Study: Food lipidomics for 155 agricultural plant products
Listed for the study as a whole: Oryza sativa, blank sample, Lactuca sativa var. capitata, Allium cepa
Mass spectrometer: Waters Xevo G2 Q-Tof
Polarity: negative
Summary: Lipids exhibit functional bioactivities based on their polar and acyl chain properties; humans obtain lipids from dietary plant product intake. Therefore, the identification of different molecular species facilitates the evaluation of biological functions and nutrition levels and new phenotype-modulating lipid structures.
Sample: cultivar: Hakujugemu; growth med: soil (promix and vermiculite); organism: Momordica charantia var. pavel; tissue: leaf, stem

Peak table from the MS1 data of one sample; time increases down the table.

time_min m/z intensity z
8.70 123.055 3.2e2 -
8.70 144.875 3.1e2 -
8.70 300.200 2.6e2 -
8.70 868.611 2.3e2 -
8.71 199.804 3.9e2 -
8.72 127.051 2.2e2 -
8.72 195.812 7.5e2 -
8.72 733.452 2.3e2 -
8.73 672.468 3.5e2 -
8.73 144.923 3.0e2 -
8.73 953.539 2.2e2 -
8.73 697.485 6.9e2 -
8.73 299.208 6.0e2 -
8.73 869.615 3.5e2 -
8.73 123.059 3.0e2 -
8.73 255.823 2.8e2 -
8.73 221.846 2.1e2 -
8.73 937.530 3.7e2 -
8.74 320.713 4.0e2 -
8.74 221.841 3.0e2 -
8.74 115.922 2.2e2 -
8.74 756.435 3.3e2 -
8.74 755.430 2.7e2 -
8.75 121.042 2.0e2 -
8.75 219.847 3.4e2 -
8.75 699.496 2.2e2 -
8.75 123.057 2.2e2 -
8.76 692.437 3.4e2 -
8.77 148.053 2.2e2 -
8.77 142.883 2.8e2 -
8.77 257.812 2.8e2 -
8.78 299.204 5.5e2 -
8.78 101.934 2.7e2 -
8.78 868.598 4.4e2 -
8.78 697.472 2.5e2 -
8.78 299.198 4.5e2 -
8.78 951.502 2.4e2 -
8.78 182.840 2.2e2 -
8.78 110.041 2.2e2 -
8.79 115.919 2.4e2 -
8.79 319.235 2.0e2 -
8.79 158.893 2.8e2 -
8.79 755.431 2.4e2 -
8.79 946.765 2.2e2 -
8.80 938.534 3.4e2 -
8.80 696.473 2.4e2 -
8.80 243.903 2.2e2 -
8.80 691.436 4.7e2 -
8.81 130.039 3.4e2 -
8.81 694.464 3.3e2 -
8.81 951.524 4.0e2 -
8.81 219.843 3.9e2 -
8.81 144.883 2.3e2 -
8.81 124.051 2.0e2 -
8.82 732.454 4.1e2 -
8.82 947.774 2.7e2 -
8.82 672.471 4.3e2 -
8.82 946.779 2.5e2 -
8.83 697.485 2.8e2 -
8.83 299.200 5.2e2 -
8.83 142.886 3.4e2 -
8.83 107.024 2.4e2 -
8.83 123.055 2.3e2 -
8.83 691.428 6.4e2 -
8.83 617.622 2.3e2 -
8.83 187.938 2.0e2 -
8.83 952.507 2.0e2 -
8.84 159.978 4.3e2 -
8.85 670.447 6.1e2 -
8.85 938.516 2.7e2 -
8.85 101.933 2.0e2 -
8.85 134.037 3.7e2 -
8.85 162.842 2.3e2 -
8.86 257.819 5.7e2 -
8.86 699.498 3.7e2 -
8.86 144.883 3.0e2 -
8.87 148.049 2.3e2 -
8.87 146.963 3.5e2 -
8.88 732.442 4.3e2 -
8.88 937.539 3.6e2 -
8.88 109.042 7.0e2 -
8.88 951.527 2.4e2 -
8.88 320.716 4.3e2 -
8.88 430.630 3.7e2 -
8.89 697.473 2.5e2 -
8.89 106.042 2.4e2 -
8.89 106.038 2.5e2 -
8.90 197.807 7.5e2 -
8.90 219.847 4.4e2 -
8.90 322.721 2.7e2 -
8.90 137.034 2.1e2 -
8.90 868.595 2.6e2 -
8.91 692.425 2.4e2 -
8.91 195.815 6.6e2 -
8.91 130.043 4.4e2 -
8.91 324.719 2.8e2 -
8.91 159.975 2.0e2 -
8.92 952.519 2.5e2 -
8.92 673.467 2.2e2 -
8.92 697.489 4.6e2 -
8.93 221.843 3.8e2 -
8.93 123.058 3.0e2 -
8.93 144.877 2.9e2 -
8.93 868.605 2.0e2 -
8.94 136.052 2.3e2 -
8.94 324.714 3.0e2 -
8.95 694.464 3.6e2 -
8.95 670.452 6.6e2 -
8.95 255.824 3.1e2 -
8.95 125.034 2.4e2 -
8.96 938.538 2.9e2 -
8.96 691.435 6.4e2 1
8.96 148.054 2.4e2 -
8.96 106.040 2.3e2 -
8.96 694.449 4.2e2 -
8.97 695.465 7.3e2 -
8.97 122.036 2.3e2 -
8.98 144.879 2.8e2 -
8.98 110.042 2.8e2 -
8.98 138.018 2.0e2 -
8.98 673.487 3.1e2 -
8.99 219.846 3.4e2 -
9.00 199.805 3.6e2 -
9.00 320.723 3.1e2 -
9.00 137.006 2.4e2 -
9.00 134.032 2.1e2 -
9.00 195.810 7.1e2 -
9.00 734.463 3.9e2 -
9.01 756.457 3.3e2 -
9.01 754.426 3.2e2 -
9.02 124.050 2.1e2 -
9.03 101.935 2.5e2 -
9.03 758.464 4.4e2 -
9.03 320.716 2.2e2 -
9.04 123.054 2.5e2 -
9.04 134.035 2.0e2 -
9.05 107.022 2.0e2 -
9.05 322.713 4.4e2 -
9.05 692.446 3.1e2 -
9.05 156.896 2.2e2 -
9.05 120.058 2.1e2 -
9.06 319.231 2.5e2 -
9.07 197.810 7.3e2 -
9.07 672.467 3.4e2 1
9.07 201.801 2.7e2 -
9.07 101.934 3.1e2 -
9.07 255.825 2.4e2 -
9.07 122.037 2.4e2 -
9.08 142.884 2.5e2 -
9.08 123.055 2.1e2 -
9.09 159.977 3.4e2 -
9.09 938.529 4.5e2 -
9.09 694.463 4.3e2 -
9.09 144.882 4.2e2 -
9.09 127.055 2.2e2 -
9.10 696.462 3.6e2 -
9.10 951.512 6.1e2 -
9.10 432.621 5.0e2 -
9.11 732.457 3.1e2 -
9.11 754.414 2.6e2 -
9.11 151.051 2.2e2 -
9.11 691.442 6.4e2 -
9.11 693.449 6.2e2 1
9.12 692.435 6.5e2 -
9.12 219.843 4.2e2 -
9.12 758.445 2.6e2 -
9.13 195.809 7.4e2 -
9.13 761.457 2.8e2 -
9.13 127.051 2.2e2 -
9.13 670.446 6.8e2 -
9.13 148.054 3.2e2 -
9.13 146.965 3.1e2 -
9.13 868.610 2.8e2 -
9.13 199.807 2.6e2 -
9.14 485.289 2.1e2 -
9.15 672.472 4.1e2 -
9.15 692.449 2.5e2 -
9.16 180.842 6.9e2 -
9.16 124.049 3.6e2 -
9.16 159.973 3.2e2 -
9.16 187.941 2.2e2 -
9.18 670.458 6.8e2 -
9.18 732.441 3.3e2 -
9.18 195.812 5.0e2 -
9.18 754.431 3.8e2 -
9.19 134.037 2.3e2 -
9.20 322.716 3.6e2 -
9.20 138.027 2.4e2 -
9.21 219.846 6.7e2 -
9.21 195.814 4.0e2 -
9.21 231.933 2.4e2 -
9.21 123.053 2.4e2 -
9.22 672.463 4.2e2 -
9.22 698.474 2.3e2 -
9.22 868.614 2.1e2 -
9.22 195.810 4.2e2 -
9.22 830.710 2.6e2 -
9.23 734.451 2.2e2 -
9.23 299.202 4.9e2 -
9.23 101.934 3.1e2 -
